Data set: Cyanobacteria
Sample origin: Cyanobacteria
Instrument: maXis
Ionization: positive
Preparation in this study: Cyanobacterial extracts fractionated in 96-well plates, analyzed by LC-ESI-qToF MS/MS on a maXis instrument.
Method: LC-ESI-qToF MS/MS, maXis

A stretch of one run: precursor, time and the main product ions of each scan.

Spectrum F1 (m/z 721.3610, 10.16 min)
x=231.113 y=6
x=281.115 y=6
x=282.121 y=11
x=413.265 y=10
x=450.268 y=7
x=450.315 y=6
x=467.280 y=6
x=468.278 y=9
x=494.320 y=6
x=519.343 y=100
x=520.346 y=59
x=521.347 y=13
x=645.445 y=7
x=646.446 y=6
x=687.466 y=12
x=689.470 y=8
x=699.460 y=6
x=703.488 y=41
x=704.495 y=19
x=705.490 y=6
x=717.457 y=10
x=719.488 y=23

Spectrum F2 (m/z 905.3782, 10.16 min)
x=149.020 y=30
x=155.929 y=29
x=195.065 y=31
x=226.954 y=29
x=304.227 y=28
x=304.963 y=29
x=367.205 y=29
x=389.265 y=37
x=398.290 y=30
x=430.915 y=31
x=458.339 y=44
x=461.256 y=29
x=479.287 y=34
x=511.270 y=42
x=513.276 y=36
x=517.342 y=31
x=518.567 y=26
x=829.521 y=36
x=861.562 y=29
x=901.577 y=42
x=903.523 y=36
x=903.564 y=100

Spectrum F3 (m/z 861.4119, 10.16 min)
x=161.132 y=4
x=301.181 y=5
x=305.128 y=5
x=361.192 y=36
x=362.194 y=13
x=389.267 y=100
x=390.267 y=56
x=391.237 y=4
x=391.281 y=12
x=393.289 y=8
x=417.258 y=10
x=418.257 y=8
x=440.267 y=5
x=446.220 y=4
x=467.538 y=5
x=468.540 y=9
x=473.314 y=32
x=474.320 y=12
x=476.316 y=5
x=495.303 y=9
x=857.520 y=4
x=859.538 y=12

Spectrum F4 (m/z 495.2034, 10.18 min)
x=204.118 y=43
x=217.085 y=45
x=226.948 y=100
x=362.928 y=54
x=410.949 y=44
x=413.257 y=40
x=414.265 y=48
x=436.497 y=45
x=443.249 y=52
x=452.369 y=47
x=453.784 y=42
x=457.338 y=38
x=460.305 y=52
x=491.555 y=38
x=492.296 y=62
x=492.552 y=80
x=493.259 y=41
x=493.324 y=62
x=493.549 y=41

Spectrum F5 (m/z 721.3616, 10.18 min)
x=121.102 y=5
x=282.125 y=5
x=331.215 y=6
x=447.246 y=24
x=448.247 y=10
x=465.296 y=7
x=479.324 y=7
x=493.319 y=5
x=519.342 y=100
x=520.346 y=22
x=521.353 y=9
x=602.421 y=5
x=687.462 y=7
x=689.474 y=14
x=690.480 y=7
x=701.474 y=5
x=703.491 y=24
x=704.497 y=16
x=705.498 y=8
x=717.477 y=5
x=718.476 y=6
x=719.488 y=9

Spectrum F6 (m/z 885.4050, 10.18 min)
x=109.100 y=3
x=155.053 y=3
x=165.058 y=3
x=169.048 y=3
x=190.007 y=3
x=273.219 y=6
x=362.918 y=3
x=389.267 y=14
x=390.272 y=7
x=391.284 y=6
x=413.266 y=37
x=414.265 y=14
x=433.229 y=6
x=441.260 y=4
x=447.248 y=3
x=494.564 y=17
x=495.297 y=100
x=495.393 y=4
x=495.567 y=8
x=496.303 y=38
x=497.304 y=11
x=883.597 y=3

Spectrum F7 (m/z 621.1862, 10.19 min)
x=151.129 y=13
x=231.131 y=11
x=252.871 y=13
x=279.120 y=13
x=329.241 y=15
x=329.299 y=12
x=393.196 y=11
x=413.263 y=18
x=414.258 y=17
x=448.265 y=12
x=459.212 y=13
x=460.218 y=19
x=461.227 y=18
x=488.265 y=12
x=533.248 y=33
x=561.286 y=100
x=562.287 y=33
x=592.264 y=14
x=593.278 y=15
x=618.465 y=12
x=619.405 y=19
x=619.465 y=22

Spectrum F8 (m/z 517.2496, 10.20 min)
x=130.158 y=8
x=131.065 y=4
x=243.939 y=4
x=261.146 y=5
x=305.126 y=6
x=320.169 y=5
x=340.234 y=5
x=413.263 y=8
x=427.245 y=4
x=445.219 y=4
x=451.375 y=12
x=457.327 y=100
x=457.415 y=5
x=458.330 y=22
x=459.333 y=5
x=473.311 y=10
x=485.279 y=4
x=513.340 y=4
x=514.340 y=6
x=515.287 y=7
x=515.318 y=7
x=515.347 y=8

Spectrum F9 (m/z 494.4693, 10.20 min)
x=177.093 y=26
x=177.159 y=29
x=219.209 y=39
x=226.947 y=96
x=242.278 y=29
x=243.281 y=31
x=288.965 y=36
x=347.191 y=36
x=358.912 y=32
x=381.093 y=29
x=404.856 y=26
x=409.997 y=34
x=410.154 y=30
x=413.274 y=45
x=448.222 y=31
x=471.790 y=27
x=475.380 y=28
x=476.530 y=39
x=480.386 y=28
x=491.349 y=32
x=492.079 y=30
x=492.543 y=100

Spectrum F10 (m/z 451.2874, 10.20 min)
x=189.017 y=6
x=193.115 y=5
x=227.947 y=6
x=283.260 y=5
x=301.152 y=5
x=314.964 y=4
x=317.214 y=5
x=329.757 y=5
x=384.211 y=5
x=393.202 y=5
x=407.330 y=7
x=411.252 y=9
x=412.247 y=6
x=413.264 y=100
x=414.266 y=12
x=419.768 y=7
x=448.192 y=6
x=448.917 y=5
x=449.216 y=6
x=449.248 y=6
x=449.296 y=10
x=449.357 y=19

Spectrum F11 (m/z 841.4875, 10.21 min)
x=189.017 y=4
x=193.118 y=6
x=207.139 y=3
x=273.214 y=4
x=301.138 y=7
x=390.265 y=3
x=413.263 y=100
x=414.268 y=27
x=415.268 y=4
x=433.231 y=4
x=434.241 y=4
x=449.354 y=13
x=450.362 y=6
x=451.373 y=51
x=451.657 y=3
x=452.374 y=15
x=452.482 y=5
x=453.375 y=6
x=455.274 y=3
x=455.307 y=10
x=456.304 y=3
x=479.288 y=3

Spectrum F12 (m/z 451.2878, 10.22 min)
x=141.133 y=11
x=157.123 y=9
x=177.109 y=9
x=193.117 y=21
x=193.151 y=17
x=221.191 y=11
x=237.061 y=9
x=276.162 y=12
x=301.184 y=10
x=327.114 y=11
x=381.268 y=11
x=382.295 y=9
x=383.143 y=9
x=405.285 y=11
x=411.251 y=15
x=412.244 y=9
x=413.264 y=100
x=414.268 y=34
x=448.256 y=23
x=449.273 y=18
x=449.355 y=88
x=451.292 y=10

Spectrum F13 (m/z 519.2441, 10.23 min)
x=129.050 y=19
x=133.036 y=23
x=158.969 y=30
x=161.053 y=21
x=175.083 y=20
x=175.956 y=23
x=203.025 y=19
x=207.140 y=21
x=265.102 y=22
x=270.309 y=32
x=282.119 y=20
x=283.133 y=23
x=451.375 y=61
x=452.374 y=39
x=457.330 y=69
x=458.328 y=36
x=461.209 y=23
x=485.279 y=20
x=517.221 y=23
x=517.252 y=34
x=517.357 y=100
x=517.416 y=55

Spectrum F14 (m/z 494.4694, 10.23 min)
x=138.126 y=38
x=158.964 y=47
x=158.989 y=61
x=159.082 y=38
x=176.085 y=47
x=177.089 y=82
x=191.108 y=39
x=209.106 y=38
x=219.208 y=53
x=226.947 y=100
x=285.872 y=57
x=290.917 y=49
x=298.307 y=39
x=363.773 y=41
x=380.849 y=39
x=411.234 y=44
x=449.221 y=54
x=490.267 y=43
x=491.422 y=48
x=491.499 y=44
x=492.282 y=50
x=492.542 y=54

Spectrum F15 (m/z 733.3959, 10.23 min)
x=189.132 y=27
x=205.123 y=24
x=215.073 y=30
x=243.135 y=30
x=253.887 y=27
x=257.160 y=26
x=259.133 y=27
x=362.183 y=30
x=424.491 y=30
x=464.261 y=32
x=469.938 y=28
x=476.323 y=24
x=481.256 y=35
x=489.333 y=27
x=498.896 y=27
x=563.095 y=26
x=601.482 y=26
x=616.447 y=42
x=685.483 y=27
x=729.520 y=34
x=730.502 y=45
x=731.512 y=100

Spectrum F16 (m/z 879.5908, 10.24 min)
x=149.090 y=8
x=153.053 y=14
x=163.105 y=9
x=219.142 y=9
x=227.122 y=9
x=231.016 y=8
x=246.191 y=8
x=274.132 y=8
x=367.108 y=8
x=381.243 y=8
x=385.195 y=9
x=389.265 y=13
x=411.465 y=9
x=413.253 y=9
x=425.268 y=13
x=451.373 y=100
x=452.378 y=41
x=473.090 y=16
x=696.420 y=9
x=835.508 y=10
x=875.540 y=16
x=877.547 y=12

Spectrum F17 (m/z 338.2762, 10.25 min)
x=70.997 y=21
x=97.098 y=18
x=109.100 y=38
x=111.077 y=29
x=111.119 y=20
x=114.086 y=23
x=135.119 y=20
x=156.135 y=18
x=170.153 y=32
x=181.157 y=20
x=212.207 y=19
x=240.230 y=24
x=254.242 y=19
x=270.984 y=22
x=282.282 y=21
x=291.310 y=21
x=303.300 y=59
x=304.306 y=46
x=321.315 y=100
x=322.318 y=68
x=323.206 y=20
x=336.279 y=20

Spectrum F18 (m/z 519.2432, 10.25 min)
x=107.085 y=35
x=179.042 y=36
x=205.154 y=34
x=237.214 y=36
x=244.919 y=30
x=270.312 y=30
x=315.190 y=33
x=380.923 y=36
x=385.230 y=31
x=450.246 y=29
x=451.376 y=100
x=453.156 y=30
x=457.291 y=30
x=457.325 y=30
x=475.085 y=33
x=485.301 y=33
x=503.312 y=43
x=512.719 y=30
x=517.194 y=31
x=517.239 y=48
x=517.301 y=41
x=517.370 y=46

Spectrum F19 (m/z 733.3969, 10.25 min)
x=138.063 y=36
x=142.078 y=37
x=147.073 y=41
x=163.110 y=39
x=209.118 y=41
x=217.149 y=39
x=227.959 y=43
x=273.026 y=37
x=283.163 y=39
x=294.891 y=51
x=362.193 y=40
x=363.198 y=66
x=389.118 y=36
x=479.240 y=37
x=587.421 y=43
x=615.433 y=48
x=616.429 y=56
x=672.490 y=38
x=729.501 y=62
x=730.464 y=43
x=730.509 y=58
x=731.524 y=100

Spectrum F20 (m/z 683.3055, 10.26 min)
x=108.084 y=31
x=139.070 y=29
x=151.070 y=34
x=153.050 y=32
x=180.103 y=37
x=188.083 y=34
x=194.107 y=29
x=306.135 y=31
x=319.230 y=31
x=355.055 y=33
x=371.184 y=30
x=430.220 y=31
x=447.910 y=37
x=463.280 y=30
x=487.341 y=30
x=495.262 y=35
x=603.392 y=31
x=619.882 y=33
x=640.295 y=33
x=647.358 y=31
x=673.864 y=32
x=681.501 y=100

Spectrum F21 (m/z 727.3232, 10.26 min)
x=121.104 y=37
x=139.077 y=44
x=161.127 y=31
x=192.110 y=35
x=230.143 y=48
x=252.875 y=44
x=301.211 y=92
x=302.217 y=37
x=311.200 y=37
x=371.184 y=37
x=427.284 y=35
x=592.808 y=47
x=599.873 y=35
x=615.446 y=54
x=669.469 y=100
x=670.492 y=65
x=671.481 y=38
x=708.004 y=40
x=723.524 y=58
x=724.521 y=56
x=725.476 y=58
x=725.492 y=84

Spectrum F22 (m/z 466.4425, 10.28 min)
x=121.102 y=60
x=163.095 y=49
x=217.190 y=79
x=242.275 y=48
x=243.936 y=42
x=245.187 y=49
x=259.120 y=42
x=331.168 y=44
x=381.230 y=49
x=397.242 y=42
x=428.299 y=65
x=428.382 y=48
x=429.311 y=83
x=463.262 y=71
x=463.299 y=83
x=463.788 y=75
x=464.074 y=43
x=464.214 y=61
x=464.309 y=100
x=464.527 y=44
x=464.776 y=45

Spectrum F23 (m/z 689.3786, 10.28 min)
x=143.083 y=27
x=145.113 y=28
x=151.072 y=28
x=189.083 y=28
x=226.951 y=38
x=237.224 y=27
x=241.122 y=30
x=243.939 y=29
x=265.176 y=26
x=301.719 y=28
x=362.923 y=27
x=375.228 y=28
x=459.267 y=26
x=472.832 y=33
x=472.900 y=26
x=604.869 y=27
x=632.344 y=30
x=666.359 y=34
x=686.497 y=39
x=686.922 y=28
x=687.438 y=33
x=687.494 y=100

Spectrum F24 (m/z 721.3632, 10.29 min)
x=184.112 y=16
x=195.100 y=15
x=226.947 y=24
x=263.160 y=75
x=264.160 y=23
x=280.171 y=15
x=327.229 y=17
x=329.241 y=28
x=331.221 y=39
x=409.276 y=16
x=417.265 y=20
x=450.272 y=26
x=451.263 y=30
x=465.295 y=40
x=650.460 y=17
x=687.477 y=18
x=701.475 y=17
x=703.492 y=43
x=704.489 y=33
x=717.459 y=17
x=718.511 y=21
x=719.493 y=100

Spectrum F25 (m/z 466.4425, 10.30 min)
x=129.987 y=39
x=163.146 y=32
x=177.093 y=33
x=189.080 y=37
x=195.120 y=32
x=242.280 y=30
x=245.106 y=32
x=271.952 y=37
x=273.222 y=40
x=313.141 y=32
x=332.219 y=35
x=377.227 y=31
x=423.316 y=31
x=423.429 y=34
x=426.218 y=32
x=427.468 y=38
x=431.369 y=30
x=442.235 y=37
x=451.366 y=32
x=463.278 y=32
x=463.784 y=100
x=464.237 y=42

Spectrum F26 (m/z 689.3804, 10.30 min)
x=135.114 y=49
x=158.962 y=45
x=177.111 y=44
x=182.899 y=48
x=183.214 y=45
x=265.136 y=42
x=283.160 y=41
x=301.184 y=43
x=304.057 y=41
x=335.210 y=41
x=381.214 y=52
x=446.248 y=46
x=447.252 y=69
x=556.917 y=42
x=567.381 y=46
x=620.918 y=47
x=685.428 y=100
x=685.470 y=65
x=686.447 y=54
x=686.489 y=98
x=687.379 y=65
x=687.498 y=98

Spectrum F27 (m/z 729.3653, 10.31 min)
x=135.003 y=11
x=191.066 y=11
x=194.084 y=11
x=227.956 y=12
x=228.140 y=11
x=270.210 y=13
x=362.188 y=15
x=430.282 y=12
x=530.294 y=12
x=615.431 y=30
x=660.813 y=13
x=663.870 y=12
x=669.474 y=13
x=669.609 y=12
x=670.477 y=12
x=672.547 y=11
x=673.427 y=15
x=685.437 y=34
x=725.540 y=16
x=726.462 y=13
x=726.540 y=11
x=727.459 y=100

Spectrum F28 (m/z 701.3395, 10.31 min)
x=53.020 y=12
x=117.087 y=20
x=163.156 y=11
x=204.087 y=11
x=226.953 y=24
x=335.134 y=12
x=363.193 y=100
x=364.195 y=20
x=380.198 y=14
x=393.278 y=15
x=413.304 y=12
x=421.303 y=11
x=430.914 y=32
x=519.333 y=17
x=521.356 y=12
x=566.887 y=23
x=589.416 y=16
x=697.959 y=12
x=698.507 y=13
x=699.405 y=15
x=699.465 y=16
x=699.510 y=12

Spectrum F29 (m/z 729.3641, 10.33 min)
x=122.100 y=9
x=145.094 y=9
x=147.085 y=11
x=175.070 y=12
x=177.061 y=9
x=189.088 y=16
x=217.105 y=9
x=226.950 y=9
x=448.255 y=10
x=558.328 y=11
x=615.422 y=15
x=641.348 y=10
x=655.464 y=11
x=669.482 y=24
x=670.485 y=12
x=671.486 y=12
x=688.520 y=14
x=699.485 y=12
x=725.487 y=17
x=726.479 y=10
x=727.004 y=11
x=727.454 y=100

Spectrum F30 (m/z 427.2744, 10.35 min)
x=109.110 y=14
x=111.114 y=29
x=153.053 y=21
x=158.962 y=18
x=175.109 y=14
x=189.126 y=20
x=197.130 y=14
x=211.149 y=16
x=226.951 y=98
x=269.190 y=20
x=271.200 y=35
x=295.241 y=14
x=298.221 y=14
x=299.239 y=18
x=311.236 y=44
x=315.229 y=27
x=409.341 y=37
x=410.345 y=20
x=424.482 y=15
x=425.265 y=29
x=425.324 y=20
x=427.279 y=100

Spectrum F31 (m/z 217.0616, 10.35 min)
x=171.086 y=37
x=183.106 y=41
x=187.118 y=29
x=191.220 y=41
x=215.122 y=100

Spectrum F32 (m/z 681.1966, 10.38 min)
x=133.102 y=50
x=137.131 y=59
x=173.079 y=50
x=189.154 y=44
x=238.915 y=51
x=257.159 y=60
x=305.143 y=45
x=425.416 y=53
x=429.233 y=43
x=461.114 y=53
x=493.259 y=88
x=521.282 y=80
x=565.271 y=91
x=579.284 y=100
x=593.308 y=67
x=594.319 y=91
x=594.474 y=55
x=595.314 y=59
x=597.320 y=50
x=613.339 y=65
x=628.760 y=47
x=679.485 y=78

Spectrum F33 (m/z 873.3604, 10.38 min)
x=164.148 y=55
x=226.948 y=100
x=253.190 y=52
x=273.221 y=64
x=275.170 y=50
x=296.162 y=47
x=362.941 y=58
x=438.309 y=51
x=447.230 y=72
x=448.283 y=50
x=449.342 y=56
x=469.277 y=50
x=521.345 y=46
x=545.322 y=46
x=682.442 y=50
x=688.574 y=47
x=723.503 y=80
x=830.521 y=48
x=831.516 y=58
x=832.526 y=58
x=869.497 y=63
x=871.534 y=92

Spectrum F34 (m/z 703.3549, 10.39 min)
x=158.962 y=10
x=226.949 y=29
x=313.172 y=14
x=362.922 y=14
x=363.188 y=100
x=364.191 y=29
x=365.193 y=10
x=427.279 y=13
x=430.911 y=63
x=498.902 y=18
x=519.346 y=30
x=543.274 y=18
x=566.879 y=15
x=567.886 y=11
x=587.260 y=12
x=589.412 y=11
x=615.285 y=15
x=685.482 y=13
x=686.482 y=12
x=688.512 y=11
x=700.338 y=10
x=701.492 y=31

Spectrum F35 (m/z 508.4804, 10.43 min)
x=177.085 y=75
x=191.141 y=63
x=226.953 y=70
x=254.278 y=69
x=289.236 y=61
x=306.895 y=97
x=320.199 y=85
x=323.175 y=79
x=377.212 y=69
x=419.305 y=62
x=435.238 y=62
x=444.356 y=89
x=449.281 y=73
x=464.382 y=62
x=468.245 y=75
x=468.340 y=70
x=492.575 y=69
x=505.296 y=68
x=505.328 y=94
x=505.751 y=61
x=506.363 y=100
x=506.565 y=100

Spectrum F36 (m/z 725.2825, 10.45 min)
x=175.084 y=16
x=177.093 y=22
x=283.172 y=15
x=379.189 y=20
x=439.209 y=18
x=439.287 y=15
x=447.244 y=19
x=448.258 y=15
x=450.278 y=29
x=451.244 y=19
x=453.252 y=15
x=647.501 y=17
x=665.404 y=23
x=669.485 y=100
x=670.505 y=21
x=686.423 y=17
x=688.510 y=16
x=690.517 y=17
x=721.507 y=37
x=722.519 y=18
x=723.441 y=18
x=723.506 y=48

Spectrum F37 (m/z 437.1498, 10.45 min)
x=107.094 y=80
x=157.044 y=89
x=158.977 y=100
x=183.101 y=78
x=227.201 y=72
x=229.245 y=76
x=252.836 y=87
x=254.129 y=67
x=279.163 y=81
x=310.142 y=80
x=311.816 y=65
x=320.858 y=83
x=331.169 y=67
x=369.152 y=70
x=394.321 y=81
x=397.266 y=81
x=400.302 y=69
x=434.292 y=100
x=434.371 y=65
x=435.184 y=74
x=435.227 y=46
x=435.289 y=61

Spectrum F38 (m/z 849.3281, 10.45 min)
x=153.055 y=48
x=187.140 y=49
x=203.065 y=45
x=226.947 y=100
x=229.121 y=50
x=230.131 y=50
x=257.167 y=48
x=271.199 y=46
x=279.097 y=45
x=301.274 y=48
x=409.265 y=46
x=415.249 y=56
x=428.292 y=47
x=437.238 y=72
x=440.309 y=56
x=532.282 y=46
x=543.299 y=45
x=560.357 y=70
x=582.295 y=56
x=670.476 y=48
x=705.552 y=54
x=846.307 y=49

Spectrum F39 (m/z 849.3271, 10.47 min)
x=89.060 y=62
x=133.107 y=59
x=151.107 y=54
x=153.016 y=54
x=158.962 y=58
x=165.975 y=59
x=215.111 y=59
x=253.115 y=55
x=262.920 y=57
x=271.143 y=52
x=320.142 y=59
x=339.117 y=62
x=375.159 y=60
x=403.190 y=55
x=433.255 y=61
x=446.880 y=59
x=554.281 y=65
x=557.299 y=77
x=564.160 y=60
x=829.508 y=54
x=847.548 y=100
x=847.640 y=59

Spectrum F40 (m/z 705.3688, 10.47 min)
x=109.098 y=18
x=121.105 y=16
x=158.965 y=33
x=226.949 y=74
x=299.185 y=17
x=331.216 y=16
x=337.211 y=20
x=363.191 y=53
x=364.195 y=22
x=389.256 y=26
x=426.273 y=17
x=430.909 y=47
x=437.146 y=16
x=447.297 y=23
x=519.341 y=21
x=520.348 y=17
x=522.349 y=25
x=566.890 y=36
x=687.504 y=20
x=701.402 y=16
x=702.480 y=16
x=703.493 y=100

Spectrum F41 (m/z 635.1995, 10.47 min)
x=90.975 y=35
x=151.082 y=31
x=158.962 y=33
x=200.091 y=31
x=226.950 y=100
x=246.226 y=31
x=271.150 y=31
x=283.261 y=31
x=362.925 y=74
x=430.913 y=86
x=473.230 y=40
x=477.414 y=35
x=498.893 y=74
x=502.254 y=32
x=533.246 y=47
x=560.248 y=32
x=562.293 y=38
x=563.300 y=43
x=564.297 y=39
x=598.940 y=36
x=599.417 y=49
x=633.475 y=50

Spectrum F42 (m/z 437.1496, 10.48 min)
x=97.965 y=64
x=140.039 y=79
x=154.081 y=84
x=173.081 y=83
x=194.113 y=60
x=202.094 y=90
x=252.878 y=76
x=275.231 y=69
x=300.974 y=79
x=324.325 y=74
x=325.250 y=64
x=359.170 y=100
x=368.965 y=69
x=370.239 y=76
x=370.269 y=83
x=371.156 y=78
x=374.285 y=72
x=375.263 y=66
x=397.219 y=62
x=407.344 y=90
x=435.220 y=67
x=435.290 y=83

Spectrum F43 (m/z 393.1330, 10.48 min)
x=115.960 y=75
x=150.025 y=73
x=154.083 y=76
x=207.060 y=57
x=377.301 y=57
x=390.273 y=94
x=390.341 y=99
x=391.185 y=100

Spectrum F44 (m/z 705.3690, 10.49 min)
x=137.069 y=25
x=158.961 y=49
x=197.054 y=29
x=226.952 y=60
x=228.947 y=24
x=237.120 y=25
x=247.211 y=23
x=271.094 y=24
x=335.250 y=22
x=362.917 y=41
x=363.195 y=80
x=365.210 y=24
x=366.984 y=24
x=428.103 y=27
x=430.914 y=57
x=452.329 y=23
x=566.890 y=34
x=579.406 y=27
x=671.549 y=24
x=701.507 y=40
x=702.475 y=26
x=703.487 y=100

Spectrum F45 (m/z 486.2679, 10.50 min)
x=147.120 y=38
x=173.018 y=100
x=179.109 y=32
x=184.110 y=29
x=222.983 y=44
x=226.949 y=37
x=283.935 y=36
x=294.168 y=45
x=317.119 y=36
x=331.883 y=36
x=419.269 y=31
x=442.300 y=33
x=447.249 y=57
x=447.318 y=49
x=448.260 y=56
x=449.252 y=42
x=449.328 y=35
x=454.777 y=39
x=465.333 y=54
x=466.267 y=36
x=466.306 y=36
x=483.533 y=48

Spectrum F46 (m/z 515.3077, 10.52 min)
x=102.128 y=14
x=107.960 y=19
x=131.090 y=17
x=159.090 y=18
x=227.951 y=14
x=243.936 y=24
x=252.872 y=16
x=261.184 y=51
x=262.182 y=15
x=327.208 y=15
x=379.914 y=21
x=427.197 y=15
x=450.154 y=17
x=468.284 y=15
x=478.770 y=19
x=495.436 y=21
x=512.375 y=14
x=513.231 y=15
x=513.265 y=15
x=513.298 y=15
x=513.341 y=18
x=513.411 y=100

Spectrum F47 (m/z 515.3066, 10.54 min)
x=135.116 y=29
x=161.137 y=28
x=191.881 y=31
x=226.947 y=27
x=261.179 y=53
x=262.210 y=28
x=311.934 y=34
x=357.090 y=24
x=362.919 y=43
x=390.838 y=25
x=417.244 y=27
x=437.256 y=31
x=463.305 y=34
x=469.243 y=27
x=473.093 y=25
x=473.135 y=27
x=476.100 y=27
x=483.242 y=29
x=483.299 y=27
x=484.428 y=25
x=513.297 y=49
x=513.409 y=100

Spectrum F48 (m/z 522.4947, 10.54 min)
x=147.991 y=76
x=149.056 y=56
x=184.884 y=62
x=270.312 y=82
x=320.864 y=100
x=425.212 y=61
x=433.246 y=71
x=441.297 y=56
x=447.270 y=57
x=455.257 y=63
x=464.531 y=53
x=475.392 y=51
x=478.382 y=58
x=485.291 y=54
x=517.211 y=67
x=518.683 y=48
x=519.276 y=52
x=519.561 y=49
x=520.330 y=63
x=520.447 y=51
x=520.578 y=49
x=520.848 y=86

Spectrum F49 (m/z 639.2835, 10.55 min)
x=150.102 y=71
x=150.119 y=52
x=150.144 y=54
x=173.080 y=61
x=212.141 y=70
x=226.127 y=51
x=226.943 y=53
x=284.276 y=75
x=353.384 y=62
x=364.687 y=51
x=385.229 y=52
x=439.231 y=58
x=457.324 y=57
x=475.237 y=60
x=503.220 y=51
x=561.278 y=57
x=569.310 y=100
x=599.407 y=89
x=599.453 y=67
x=606.871 y=60
x=635.474 y=63
x=636.411 y=62

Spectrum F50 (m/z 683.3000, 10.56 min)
x=137.064 y=33
x=161.134 y=39
x=183.141 y=32
x=199.165 y=35
x=226.955 y=39
x=299.077 y=35
x=347.176 y=36
x=395.245 y=33
x=400.229 y=41
x=429.236 y=79
x=461.235 y=44
x=487.209 y=36
x=492.277 y=39
x=505.212 y=39
x=520.267 y=34
x=521.239 y=56
x=620.293 y=100
x=621.302 y=53
x=679.481 y=57
x=681.411 y=45
x=681.456 y=61
x=681.510 y=49

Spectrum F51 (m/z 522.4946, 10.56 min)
x=186.896 y=50
x=239.155 y=45
x=270.309 y=100
x=281.204 y=43
x=284.286 y=44
x=319.138 y=47
x=330.842 y=51
x=343.026 y=53
x=380.313 y=54
x=387.040 y=53
x=455.297 y=42
x=463.259 y=55
x=483.337 y=55
x=485.284 y=100
x=485.801 y=46
x=493.250 y=53
x=519.302 y=43
x=519.341 y=42
x=519.401 y=67
x=520.320 y=56
x=520.579 y=95
x=520.734 y=42

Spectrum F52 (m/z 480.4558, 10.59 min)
x=111.116 y=12
x=141.162 y=16
x=178.165 y=10
x=189.015 y=10
x=197.804 y=14
x=239.911 y=10
x=243.291 y=10
x=293.247 y=12
x=295.921 y=10
x=337.127 y=11
x=357.332 y=12
x=413.253 y=12
x=421.334 y=11
x=429.224 y=10
x=440.283 y=12
x=441.298 y=100
x=442.304 y=21
x=451.774 y=10
x=474.285 y=10
x=476.011 y=14
x=478.285 y=12
x=478.428 y=16

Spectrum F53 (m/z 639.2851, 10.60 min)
x=69.090 y=45
x=163.106 y=44
x=179.069 y=43
x=201.100 y=43
x=226.952 y=36
x=253.134 y=44
x=257.133 y=39
x=265.966 y=54
x=283.255 y=36
x=299.217 y=46
x=310.325 y=49
x=316.143 y=38
x=370.201 y=38
x=391.305 y=37
x=418.715 y=41
x=438.175 y=36
x=567.327 y=45
x=569.316 y=68
x=571.515 y=37
x=636.331 y=100
x=636.537 y=57
x=637.426 y=38

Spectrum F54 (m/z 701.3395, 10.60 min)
x=135.073 y=15
x=139.085 y=14
x=158.960 y=30
x=173.128 y=16
x=226.950 y=35
x=237.234 y=15
x=281.112 y=15
x=285.064 y=14
x=331.220 y=15
x=362.923 y=31
x=363.934 y=14
x=375.330 y=15
x=421.285 y=16
x=427.248 y=35
x=428.248 y=29
x=430.911 y=100
x=498.904 y=15
x=544.258 y=17
x=566.879 y=19
x=645.487 y=18
x=699.408 y=19
x=699.467 y=37

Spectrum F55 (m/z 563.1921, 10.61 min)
x=158.962 y=27
x=173.075 y=23
x=226.951 y=49
x=362.925 y=94
x=396.235 y=33
x=433.199 y=39
x=435.254 y=100
x=436.252 y=23
x=447.216 y=57
x=461.231 y=51
x=462.234 y=22
x=489.266 y=29
x=498.908 y=23
x=507.270 y=26
x=517.257 y=38
x=532.855 y=25
x=534.257 y=23
x=535.274 y=93
x=536.281 y=34
x=536.310 y=60
x=537.270 y=24
x=561.395 y=68

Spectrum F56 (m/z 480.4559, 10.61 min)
x=63.897 y=28
x=127.080 y=30
x=129.055 y=24
x=135.117 y=27
x=139.040 y=23
x=149.037 y=29
x=161.129 y=25
x=256.298 y=31
x=275.277 y=27
x=291.280 y=28
x=297.248 y=36
x=315.157 y=25
x=329.165 y=23
x=346.236 y=25
x=347.867 y=28
x=380.170 y=25
x=382.163 y=38
x=419.374 y=25
x=441.298 y=100
x=442.297 y=88
x=443.317 y=35
x=478.353 y=25

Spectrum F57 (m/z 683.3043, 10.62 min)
x=123.116 y=59
x=175.089 y=70
x=187.146 y=54
x=191.111 y=55
x=202.162 y=57
x=216.107 y=56
x=231.104 y=69
x=320.234 y=65
x=362.939 y=69
x=364.282 y=56
x=379.926 y=56
x=395.309 y=60
x=413.312 y=70
x=414.304 y=64
x=429.238 y=78
x=508.390 y=55
x=613.331 y=75
x=632.530 y=62
x=649.502 y=59
x=664.504 y=100
x=667.459 y=72
x=679.492 y=88

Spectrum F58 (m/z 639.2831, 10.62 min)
x=158.964 y=39
x=172.108 y=37
x=217.117 y=41
x=226.948 y=100
x=245.119 y=46
x=299.188 y=36
x=301.184 y=43
x=317.158 y=39
x=364.863 y=44
x=385.262 y=41
x=489.228 y=38
x=507.318 y=46
x=532.345 y=46
x=560.568 y=44
x=562.291 y=55
x=562.331 y=44
x=569.292 y=40
x=570.376 y=41
x=571.375 y=37
x=606.403 y=43
x=636.332 y=66
x=636.926 y=38

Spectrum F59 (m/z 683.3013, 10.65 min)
x=133.101 y=63
x=158.799 y=59
x=207.105 y=55
x=226.951 y=49
x=239.088 y=59
x=283.268 y=92
x=340.368 y=55
x=359.218 y=55
x=387.295 y=64
x=463.327 y=55
x=501.352 y=53
x=586.893 y=59
x=601.497 y=52
x=613.356 y=69
x=615.249 y=100
x=631.504 y=73
x=651.496 y=51
x=668.466 y=73
x=679.440 y=68
x=680.499 y=96
x=681.507 y=60
x=681.758 y=50

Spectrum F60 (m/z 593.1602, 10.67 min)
x=170.120 y=16
x=173.076 y=32
x=184.896 y=15
x=252.873 y=14
x=258.142 y=15
x=262.108 y=16
x=262.950 y=14
x=341.345 y=16
x=410.144 y=15
x=422.253 y=18
x=457.382 y=15
x=476.258 y=16
x=503.239 y=100
x=503.288 y=20
x=504.242 y=69
x=505.242 y=18
x=525.290 y=26
x=548.292 y=19
x=549.287 y=41
x=550.279 y=39
x=590.440 y=16
x=591.353 y=16

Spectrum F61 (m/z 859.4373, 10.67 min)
x=161.052 y=4
x=213.166 y=4
x=243.065 y=4
x=248.213 y=4
x=305.235 y=4
x=316.160 y=5
x=369.206 y=5
x=439.283 y=8
x=441.297 y=100
x=441.366 y=5
x=442.300 y=34
x=443.299 y=8
x=466.538 y=4
x=503.383 y=5
x=522.596 y=5
x=581.302 y=4
x=719.852 y=6
x=735.520 y=4
x=787.858 y=5
x=855.518 y=5
x=855.596 y=4
x=857.540 y=6

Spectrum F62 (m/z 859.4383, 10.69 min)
x=167.069 y=2
x=171.010 y=2
x=226.949 y=3
x=274.225 y=2
x=285.217 y=2
x=315.159 y=3
x=425.263 y=2
x=425.476 y=2
x=433.339 y=2
x=439.281 y=2
x=441.296 y=100
x=442.299 y=31
x=443.303 y=5
x=444.276 y=2
x=453.267 y=2
x=457.365 y=2
x=459.321 y=2
x=705.409 y=2
x=727.512 y=3
x=856.522 y=2
x=857.538 y=2
x=857.600 y=3

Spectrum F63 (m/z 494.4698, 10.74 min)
x=123.117 y=36
x=135.115 y=35
x=147.083 y=36
x=158.966 y=85
x=171.066 y=42
x=213.003 y=36
x=226.952 y=81
x=227.128 y=100
x=242.278 y=51
x=244.295 y=35
x=287.969 y=40
x=311.307 y=35
x=433.327 y=40
x=453.373 y=48
x=455.150 y=46
x=471.805 y=69
x=488.143 y=37
x=491.263 y=46
x=492.293 y=52
x=492.324 y=36
x=492.461 y=38
x=492.547 y=58
